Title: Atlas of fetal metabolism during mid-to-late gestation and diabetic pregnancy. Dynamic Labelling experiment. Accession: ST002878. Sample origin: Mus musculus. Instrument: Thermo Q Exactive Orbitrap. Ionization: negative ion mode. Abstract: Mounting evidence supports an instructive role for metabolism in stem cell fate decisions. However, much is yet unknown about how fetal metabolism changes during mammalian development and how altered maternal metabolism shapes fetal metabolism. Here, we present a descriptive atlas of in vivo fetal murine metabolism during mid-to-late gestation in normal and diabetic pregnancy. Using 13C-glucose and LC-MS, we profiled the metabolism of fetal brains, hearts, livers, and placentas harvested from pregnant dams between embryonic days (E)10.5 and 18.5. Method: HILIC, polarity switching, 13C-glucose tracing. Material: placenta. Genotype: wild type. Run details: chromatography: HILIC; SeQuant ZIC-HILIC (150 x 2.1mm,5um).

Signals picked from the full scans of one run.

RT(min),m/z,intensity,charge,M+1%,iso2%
19.13,116.9314,8.6e3,-,-,-
19.18,334.8844,1.3e4,-,-,-
19.18,143.9142,1.3e4,-,-,-
19.18,393.8612,8.5e3,-,-,-
19.18,178.0531,7.1e3,-,-,-
19.24,332.8955,2.7e4,-,-,-
19.24,526.8464,1.0e4,-,-,-
19.24,652.7587,9.4e3,-,-,-
19.29,406.9010,1.4e5,-,-,-
19.29,488.8617,2.4e4,-,-,-
19.29,224.0820,1.1e4,-,-,-
19.29,444.0234,1.0e4,-,-,-
19.29,338.8633,9.1e3,-,-,-
19.35,292.9155,4.6e4,-,-,-
19.35,566.8387,2.3e4,-,-,-
19.35,312.9027,1.7e4,-,-,-
19.35,388.8906,1.4e4,-,-,-
19.35,218.0672,9.6e3,-,-,-
19.35,177.0908,9.0e3,-,-,-
19.35,260.1284,9.0e3,-,-,-
19.35,132.9220,8.8e3,-,-,-
19.35,135.0379,7.8e3,-,-,-
19.40,310.9135,2.9e4,-,-,-
19.40,156.9475,1.3e4,-,-,-
19.40,229.0714,9.8e3,-,-,-
19.46,255.9177,2.7e4,-,-,-
19.46,352.8820,2.2e4,-,-,-
19.46,396.0245,9.6e3,-,-,-
19.46,159.8925,8.3e3,-,-,-
19.51,392.8620,4.0e4,-,-,-
19.51,315.8843,2.9e4,-,-,-
19.51,407.9005,2.7e4,-,-,-
19.51,547.9532,2.1e4,-,-,-
19.56,408.8988,1.5e4,-,-,-
19.56,173.9685,1.5e4,-,-,-
19.56,630.7764,1.5e4,-,-,-
19.56,374.8764,8.8e3,-,-,-
19.56,461.1585,7.6e3,-,-,-
19.62,507.9609,1.4e4,-,-,-
19.62,242.8719,1.1e4,-,-,-
19.62,160.8913,9.7e3,-,-,-
19.67,232.9360,1.0e5,-,-,-
19.67,392.8746,2.0e4,-,-,-
19.67,430.8585,1.4e4,-,-,-
19.67,236.8695,8.6e3,-,-,-
19.67,96.0441,8.5e3,-,-,-
19.67,97.0281,8.5e3,-,-,-
19.73,254.9299,3.8e4,-,-,-
19.73,270.8926,1.6e4,-,-,-
19.73,198.9484,9.3e3,-,-,-
19.78,252.9437,2.3e4,-,-,-
19.78,166.0456,1.9e4,-,-,-
19.78,354.9024,1.4e4,-,-,-
19.78,72.9917,9.4e3,-,-,-
19.84,448.8695,2.3e4,-,-,-
19.84,182.9873,1.1e4,-,-,-
19.89,118.0076,1.4e5,-,-,-
19.89,492.8332,2.3e4,-,-,-
19.89,296.8741,2.0e4,-,-,-
19.89,226.1075,1.0e4,-,-,-
19.89,350.8689,9.9e3,-,-,-
19.89,168.0765,9.4e3,-,-,-
19.89,432.8973,8.8e3,-,-,-
19.89,226.0722,8.8e3,-,-,-
19.95,214.9255,2.0e4,-,-,-
19.95,208.0966,1.1e4,-,-,-
19.95,156.9070,9.7e3,-,-,-
20.00,204.0879,1.0e4,-,-,-
20.05,274.9176,1.3e4,-,-,-
20.05,123.0438,1.0e4,-,-,-
20.11,310.8847,9.6e3,-,-,-
20.11,139.0750,9.5e3,-,-,-
20.16,71.0124,1.0e4,-,-,-
20.22,470.8514,1.3e4,-,-,-
20.22,652.7588,8.5e3,-,-,-
20.27,155.9580,2.4e4,-,-,-
20.27,483.9453,1.0e4,-,-,-
20.33,137.0230,1.2e4,-,-,-
20.33,149.0593,1.0e4,-,-,-
20.33,498.7986,9.7e3,-,-,-
20.38,414.8564,1.9e4,-,-,-
20.43,134.8932,2.0e4,-,-,-
20.43,400.8664,1.2e4,-,-,-
20.71,194.9634,3.4e4,-,-,-
20.71,410.8847,2.2e4,-,-,-
20.71,248.0787,1.1e4,-,-,-
20.76,96.9869,1.1e4,-,-,-
20.76,321.0103,1.0e4,-,-,-
20.87,227.0916,9.8e3,-,-,-
20.92,111.9360,1.3e4,-,-,-
20.92,125.0230,9.8e3,-,-,-
20.98,194.9511,1.4e5,-,-,-
20.98,161.0818,1.1e4,-,-,-
20.98,166.9560,9.6e3,-,-,-
20.98,206.0671,9.1e3,-,-,-
21.04,294.9226,2.0e4,-,-,-
21.09,136.9475,2.2e4,-,-,-
21.09,514.8149,1.1e4,-,-,-
21.09,92.0331,1.0e4,-,-,-
21.09,118.0032,9.8e3,-,-,-
